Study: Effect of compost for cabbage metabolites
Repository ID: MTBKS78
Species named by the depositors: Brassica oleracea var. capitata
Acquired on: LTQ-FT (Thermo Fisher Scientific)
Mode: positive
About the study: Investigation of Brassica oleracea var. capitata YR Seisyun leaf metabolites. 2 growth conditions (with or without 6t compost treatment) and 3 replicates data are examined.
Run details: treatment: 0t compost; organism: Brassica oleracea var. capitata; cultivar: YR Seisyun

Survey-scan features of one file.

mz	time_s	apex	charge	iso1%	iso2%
235.180	998	2.5e5	1	23	-
810.414	1009	2.0e5	-	-	-
377.041	1009	6.7e4	-	-	-
469.353	1009	4.1e4	-	-	-
1123.677	1017	5.7e4	1	59	21
300.201	1019	4.5e4	-	-	-
205.097	1024	1.7e5	-	-	-
236.184	1024	5.0e4	-	-	-
653.158	1026	5.0e5	1	25	8
670.184	1026	1.1e5	-	-	-
246.124	1026	8.6e4	-	-	-
1118.245	1026	4.2e4	-	-	-
1021.263	1029	8.9e4	1	44	-
1101.220	1029	5.0e4	1	43	-
369.111	1031	1.5e6	1	18	5
369.107	1031	2.6e5	1	11	28
369.102	1031	2.5e5	1	17	29
817.156	1031	1.7e5	1	27	-
897.130	1031	1.4e5	1	31	15
1265.234	1031	1.2e5	1	65	30
1185.278	1031	6.9e4	1	64	-
1282.261	1031	4.8e4	1	53	-
184.553	1031	4.6e4	-	-	-
817.173	1033	9.0e5	1	33	12
449.068	1033	3.2e5	1	15	12
914.156	1033	2.6e5	1	32	12
817.130	1033	1.5e5	1	28	10
834.200	1033	1.5e5	1	44	12
369.115	1033	1.4e5	1	10	20
466.088	1033	7.0e4	1	8	21
498.169	1033	5.2e4	-	-	-
466.095	1034	9.2e5	1	16	10
1101.696	1036	2.6e5	1	64	-
1057.342	1036	5.8e4	1	55	-
184.556	1036	4.4e4	-	-	-
544.014	1036	4.2e4	-	-	-
931.183	1038	9.7e4	1	36	15
483.121	1040	1.8e5	1	21	-
566.207	1054	3.0e5	1	30	-
380.032	1054	1.1e5	-	-	-
351.166	1054	5.1e4	-	-	-
266.232	1054	4.1e4	-	-	-
702.296	1058	4.5e4	-	-	-
319.151	1060	7.7e4	-	-	-
1123.677	1060	6.0e4	-	-	-
235.176	1060	4.6e4	-	-	-
399.165	1064	5.2e4	-	-	-
434.202	1064	5.0e4	-	-	-
235.180	1066	2.5e5	-	-	-
235.180	1077	2.7e5	-	-	-
386.050	1092	2.3e5	1	14	3
386.047	1092	4.2e4	-	-	-
235.180	1097	2.7e5	-	-	-
356.133	1097	5.1e4	-	-	-
339.107	1101	5.9e5	1	21	2
339.104	1101	1.2e5	1	18	11
339.100	1101	9.2e4	1	17	-
355.102	1102	1.3e5	1	20	-
380.032	1104	1.2e5	-	-	-
235.180	1105	2.7e5	1	22	-
379.038	1105	6.2e4	1	18	-
318.156	1107	9.7e5	1	2	-
319.159	1107	2.1e5	-	-	-
318.153	1107	1.9e5	1	18	-
318.149	1107	1.8e5	-	-	-
406.164	1107	6.2e4	-	-	-
700.281	1115	2.3e5	1	37	-
399.120	1119	2.4e5	1	33	11
497.107	1119	6.2e4	-	-	-
399.122	1124	6.3e5	1	12	4
496.105	1124	6.1e5	1	18	12
877.194	1124	1.3e5	-	-	-
479.078	1124	1.1e5	1	19	-
513.131	1124	1.0e5	1	16	-
974.176	1124	8.5e4	-	-	-
399.111	1124	8.2e4	1	19	-
991.203	1124	5.3e4	-	-	-
1087.352	1124	4.9e4	1	53	-
236.184	1127	5.0e4	-	-	-
470.104	1131	9.0e4	-	-	-
457.126	1135	1.0e5	-	-	-
369.118	1137	1.2e5	1	17	-
387.128	1137	1.1e5	1	14	-
613.126	1139	1.5e5	-	-	-
236.184	1139	5.1e4	-	-	-
487.192	1140	7.1e4	-	-	-
633.202	1144	2.6e5	1	25	-
874.298	1144	9.1e4	-	-	-
332.171	1144	8.1e4	-	-	-
235.180	1152	2.9e5	-	-	-
663.213	1152	1.6e5	1	33	-
404.155	1161	3.8e5	1	19	-
790.276	1161	1.6e5	1	41	-
404.151	1161	5.7e4	1	17	-
266.232	1161	4.9e4	-	-	-
556.105	1163	5.1e5	1	20	-
225.076	1163	7.3e4	-	-	-
235.183	1163	4.2e4	-	-	-
236.184	1164	6.6e4	-	-	-
387.201	1169	2.6e5	-	-	-
